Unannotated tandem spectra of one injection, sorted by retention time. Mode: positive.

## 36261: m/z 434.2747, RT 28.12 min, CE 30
88.1119 = 100
74.0965 = 68
97.0646 = 56
59.0604 = 48
123.0804 = 38

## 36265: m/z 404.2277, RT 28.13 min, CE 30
88.1121 = 100
99.0445 = 49
172.8511 = 35
59.0608 = 30
242.1967 = 30

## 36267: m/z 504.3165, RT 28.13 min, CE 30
88.1121 = 100
123.0806 = 37
59.0604 = 34
501.8213 = 32
354.9462 = 30
111.0802 = 29

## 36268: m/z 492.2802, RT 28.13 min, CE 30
112.9312 = 100
78.9190 = 97
59.0604 = 93
88.1115 = 91
383.1681 = 83

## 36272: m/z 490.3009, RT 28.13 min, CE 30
88.1119 = 100
99.0452 = 27
105.9270 = 24
138.8358 = 19

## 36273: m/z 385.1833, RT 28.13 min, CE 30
109.0651 = 100
88.1117 = 98
83.0176 = 79
59.0602 = 73
123.0421 = 69
211.0656 = 64
66.0014 = 60

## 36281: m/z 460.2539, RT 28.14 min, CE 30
88.1118 = 100
100.1122 = 48
102.1278 = 42
241.2291 = 39
445.7733 = 35
123.0799 = 34

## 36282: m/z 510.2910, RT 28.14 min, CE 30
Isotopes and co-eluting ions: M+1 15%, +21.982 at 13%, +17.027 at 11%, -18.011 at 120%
81.4847 = 100
118.7774 = 96
62.7512 = 94
54.7722 = 89
175.4090 = 85

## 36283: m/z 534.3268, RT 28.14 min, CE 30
59.0603 = 100
327.5101 = 99
88.1120 = 95
399.6414 = 86
215.4652 = 82
161.4987 = 82
171.4858 = 79

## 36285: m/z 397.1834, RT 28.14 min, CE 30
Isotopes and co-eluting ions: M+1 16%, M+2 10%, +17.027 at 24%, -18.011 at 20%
316.1260 = 100
175.3026 = 88
63.3893 = 84
76.9093 = 79
64.2113 = 78
397.1813 = 77
68.5852 = 68

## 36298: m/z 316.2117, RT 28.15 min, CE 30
316.2137 = 100
111.0444 = 87
102.0915 = 63
113.0593 = 54
205.9904 = 52
158.1633 = 51
88.1114 = 50
135.9122 = 49

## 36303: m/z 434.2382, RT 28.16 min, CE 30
88.1121 = 100
99.0441 = 86
74.0966 = 83
97.0642 = 80
98.0895 = 52
55.0403 = 49
123.0819 = 48

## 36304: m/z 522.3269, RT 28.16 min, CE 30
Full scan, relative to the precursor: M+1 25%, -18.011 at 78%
99.0436 = 100
88.1118 = 89
97.0645 = 80
170.1013 = 62
89.0585 = 60

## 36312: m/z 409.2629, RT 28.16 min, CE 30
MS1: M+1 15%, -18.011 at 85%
97.0646 = 100
181.4298 = 77
83.2299 = 69
286.9265 = 69
50.3904 = 64

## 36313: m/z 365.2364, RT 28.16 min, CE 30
145.8990 = 100
104.9252 = 86
59.0604 = 84
190.1745 = 79
139.9938 = 77
208.0325 = 73

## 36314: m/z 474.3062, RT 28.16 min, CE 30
88.1120 = 100
59.0604 = 65
77.0555 = 46
470.0775 = 46
455.5333 = 43

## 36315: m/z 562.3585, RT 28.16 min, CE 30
88.1119 = 100
68.5817 = 56
362.6128 = 54
154.5635 = 51
151.9643 = 50
410.1141 = 50
91.2091 = 49
174.4760 = 46

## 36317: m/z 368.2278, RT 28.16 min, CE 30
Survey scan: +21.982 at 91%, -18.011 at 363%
172.6384 = 100
253.7344 = 94
70.0945 = 86
233.3696 = 82
68.9973 = 81
226.6333 = 79
52.2616 = 73

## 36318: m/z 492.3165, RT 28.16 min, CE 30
74.0961 = 100
59.0603 = 93
123.0801 = 81
88.1126 = 81
97.0646 = 79
345.9364 = 56

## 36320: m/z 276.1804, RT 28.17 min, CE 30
171.1024 = 100
111.7953 = 86
144.5276 = 86
126.1381 = 85
59.8463 = 79
178.1652 = 79
232.3301 = 79
107.6761 = 74
82.7987 = 73

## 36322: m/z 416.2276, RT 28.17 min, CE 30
88.1120 = 100
74.0963 = 45
75.0327 = 40
78.8984 = 36
273.9745 = 36

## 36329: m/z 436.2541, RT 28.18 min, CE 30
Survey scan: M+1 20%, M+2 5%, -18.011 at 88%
99.0446 = 100
50.5517 = 76
279.4271 = 76
213.2100 = 66

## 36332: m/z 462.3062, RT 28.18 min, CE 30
88.1121 = 100
102.1278 = 38
59.0603 = 36
133.1544 = 35
169.0849 = 33
74.0972 = 32
121.1011 = 29

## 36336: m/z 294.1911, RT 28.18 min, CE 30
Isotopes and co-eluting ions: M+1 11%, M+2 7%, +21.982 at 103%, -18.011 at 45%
76.3185 = 100
64.3458 = 88

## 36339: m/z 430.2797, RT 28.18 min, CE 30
88.1122 = 100
92.1126 = 51
69.7192 = 43
65.4367 = 40
316.0554 = 37
87.6280 = 37
128.2064 = 36

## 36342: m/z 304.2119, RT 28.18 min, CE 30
217.0926 = 100
63.7564 = 97
224.5094 = 96
58.3496 = 96
262.8259 = 87

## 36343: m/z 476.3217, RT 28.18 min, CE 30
59.0604 = 100
58.3685 = 60
97.8144 = 57
221.4622 = 54
205.9200 = 51
181.3017 = 49
181.6331 = 48
79.6134 = 46
333.0917 = 45

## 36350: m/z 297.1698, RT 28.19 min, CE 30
279.2313 = 100
107.0828 = 82
243.8240 = 81
84.9253 = 71

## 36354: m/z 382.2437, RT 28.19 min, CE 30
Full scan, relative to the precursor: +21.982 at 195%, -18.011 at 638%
244.3715 = 100
56.7198 = 96
100.0174 = 96
51.0245 = 93
288.0554 = 86
56.7548 = 77

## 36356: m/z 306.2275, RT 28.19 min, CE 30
113.0600 = 100
61.4928 = 80
86.0446 = 67
61.2710 = 65
58.2139 = 62
144.1592 = 62

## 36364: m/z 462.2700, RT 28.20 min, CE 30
88.1123 = 100
99.0442 = 57
102.1278 = 56
113.0598 = 38
81.0924 = 38
313.3290 = 37
227.7553 = 36
115.8774 = 34

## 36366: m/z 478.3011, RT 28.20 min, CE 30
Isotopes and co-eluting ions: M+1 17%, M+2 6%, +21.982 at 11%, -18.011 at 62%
154.9158 = 100
97.0651 = 87
99.0439 = 86
92.8690 = 80
64.9597 = 69

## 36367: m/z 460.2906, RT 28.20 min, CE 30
88.1119 = 100
123.0798 = 74
102.1279 = 60
59.0603 = 59
333.1639 = 55
354.2150 = 52
135.9342 = 49

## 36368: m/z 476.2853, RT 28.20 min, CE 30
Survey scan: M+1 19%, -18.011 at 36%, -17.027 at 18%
88.1122 = 100
97.0644 = 85
74.0963 = 58
113.0601 = 55
180.0748 = 48
99.0806 = 46
235.0876 = 46

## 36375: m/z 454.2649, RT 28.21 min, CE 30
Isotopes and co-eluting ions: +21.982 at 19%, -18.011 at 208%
77.0721 = 100
295.8351 = 91
235.8539 = 90
129.0221 = 86

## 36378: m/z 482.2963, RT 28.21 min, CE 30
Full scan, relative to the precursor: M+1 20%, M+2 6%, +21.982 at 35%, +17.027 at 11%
99.0435 = 100
469.8742 = 99
134.1166 = 88
308.6866 = 80

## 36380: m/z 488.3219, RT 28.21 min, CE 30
88.1121 = 100
260.9375 = 58
74.8982 = 54
69.9792 = 52

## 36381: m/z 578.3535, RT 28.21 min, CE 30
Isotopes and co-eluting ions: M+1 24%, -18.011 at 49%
125.9405 = 100
300.6761 = 85
68.0125 = 82
126.5734 = 82

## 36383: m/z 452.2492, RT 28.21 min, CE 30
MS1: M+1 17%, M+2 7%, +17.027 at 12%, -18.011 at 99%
110.9365 = 100
53.2449 = 94

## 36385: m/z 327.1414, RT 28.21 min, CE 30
249.9453 = 100
75.9876 = 86
135.9750 = 81
56.1898 = 79
57.5300 = 74

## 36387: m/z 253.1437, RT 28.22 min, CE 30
240.6300 = 100
97.2951 = 98
91.3933 = 95
57.9916 = 93
72.3676 = 92
54.6916 = 90
70.6761 = 89
53.0393 = 84

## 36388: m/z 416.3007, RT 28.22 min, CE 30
88.1122 = 100
74.0962 = 34
123.0807 = 33
59.0604 = 33

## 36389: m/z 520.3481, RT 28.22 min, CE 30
88.1123 = 100
233.8957 = 53
97.0651 = 42
123.0803 = 42
55.9315 = 38

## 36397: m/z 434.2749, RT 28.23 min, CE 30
88.1120 = 100
99.0441 = 67
111.0600 = 61
74.0963 = 59
119.1274 = 45

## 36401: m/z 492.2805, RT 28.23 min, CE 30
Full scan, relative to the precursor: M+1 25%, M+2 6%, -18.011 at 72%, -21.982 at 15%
97.0647 = 100
88.1117 = 92
59.0604 = 69
101.0598 = 69
242.8060 = 65

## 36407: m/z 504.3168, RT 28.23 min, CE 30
88.1122 = 100
97.0646 = 37
59.0607 = 33
476.3614 = 31
292.3432 = 30
102.1279 = 28
95.0465 = 27

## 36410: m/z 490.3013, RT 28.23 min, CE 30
88.1122 = 100
97.0646 = 81
247.2982 = 54
252.0923 = 51

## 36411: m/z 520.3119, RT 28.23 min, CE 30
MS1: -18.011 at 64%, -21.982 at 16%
88.1120 = 100
123.0810 = 60
326.7297 = 58
113.0606 = 54

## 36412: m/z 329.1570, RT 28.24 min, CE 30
329.1552 = 100
97.3745 = 92
259.9136 = 89
102.0928 = 87
68.5057 = 86

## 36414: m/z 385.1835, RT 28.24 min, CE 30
88.1120 = 100
109.0647 = 93
97.0645 = 73
123.0413 = 72
59.0605 = 68
316.7250 = 64

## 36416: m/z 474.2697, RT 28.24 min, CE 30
88.1120 = 100
401.1012 = 47
288.9318 = 44
66.0080 = 40

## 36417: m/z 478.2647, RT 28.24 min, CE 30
169.0857 = 100
51.9610 = 84
113.0598 = 77
99.0439 = 73
97.0647 = 69

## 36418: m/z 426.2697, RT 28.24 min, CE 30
88.1118 = 100
105.6020 = 84
115.5299 = 83
60.9331 = 80
68.5420 = 79
221.9046 = 77

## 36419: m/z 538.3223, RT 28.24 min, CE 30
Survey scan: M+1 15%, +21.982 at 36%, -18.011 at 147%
97.0650 = 100
501.0493 = 92
64.2849 = 91
236.6833 = 86

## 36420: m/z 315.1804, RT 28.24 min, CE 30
57.3236 = 100
65.8749 = 87
283.3220 = 86
119.8475 = 84
190.9156 = 81
156.7547 = 76
91.3870 = 74

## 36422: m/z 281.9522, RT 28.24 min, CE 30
104.9921 = 100
201.1363 = 21
246.9477 = 20
260.0232 = 20
98.8548 = 18
79.0721 = 17

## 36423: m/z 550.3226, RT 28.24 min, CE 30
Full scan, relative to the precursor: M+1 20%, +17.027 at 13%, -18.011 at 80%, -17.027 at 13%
84.0286 = 100
489.5247 = 95
380.9909 = 92
74.0963 = 91

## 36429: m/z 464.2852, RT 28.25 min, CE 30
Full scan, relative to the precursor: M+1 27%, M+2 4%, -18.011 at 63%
61.9679 = 100
97.0640 = 94
115.0757 = 94
99.0439 = 94
253.9088 = 88
180.1346 = 88

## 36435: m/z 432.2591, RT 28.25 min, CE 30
88.1120 = 100
231.2707 = 28
129.0577 = 27
123.0806 = 26

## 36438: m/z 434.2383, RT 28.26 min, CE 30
88.1118 = 100
74.0964 = 70
97.0646 = 63
123.0806 = 57
99.0440 = 45
257.0540 = 37
149.8200 = 35
134.0688 = 34

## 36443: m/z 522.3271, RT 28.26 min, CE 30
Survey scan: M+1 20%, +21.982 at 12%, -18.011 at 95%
88.1116 = 100
57.9266 = 95
163.5309 = 88
296.9661 = 86
89.5375 = 82
102.7147 = 73

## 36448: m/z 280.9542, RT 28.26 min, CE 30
104.9920 = 100
253.7324 = 22
77.9318 = 20

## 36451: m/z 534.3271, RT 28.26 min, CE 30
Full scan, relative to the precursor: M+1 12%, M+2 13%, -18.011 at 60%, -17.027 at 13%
88.1119 = 100
97.0641 = 74
162.8898 = 69
120.8335 = 66
68.9249 = 66
303.3023 = 62
249.1194 = 61

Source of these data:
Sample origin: Caenorhabditis elegans
Instrument: Thermo Orbitrap ID-X Tribrid
Study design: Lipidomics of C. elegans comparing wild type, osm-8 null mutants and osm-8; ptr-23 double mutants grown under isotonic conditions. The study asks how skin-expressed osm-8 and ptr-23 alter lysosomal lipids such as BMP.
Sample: method: positive mode lipidomics, C18; medium: NGM plates with OP50, 51 mM NaCl; time: day 1 adult; material: whole worms (day 1 adults); genotype: wild type
Title: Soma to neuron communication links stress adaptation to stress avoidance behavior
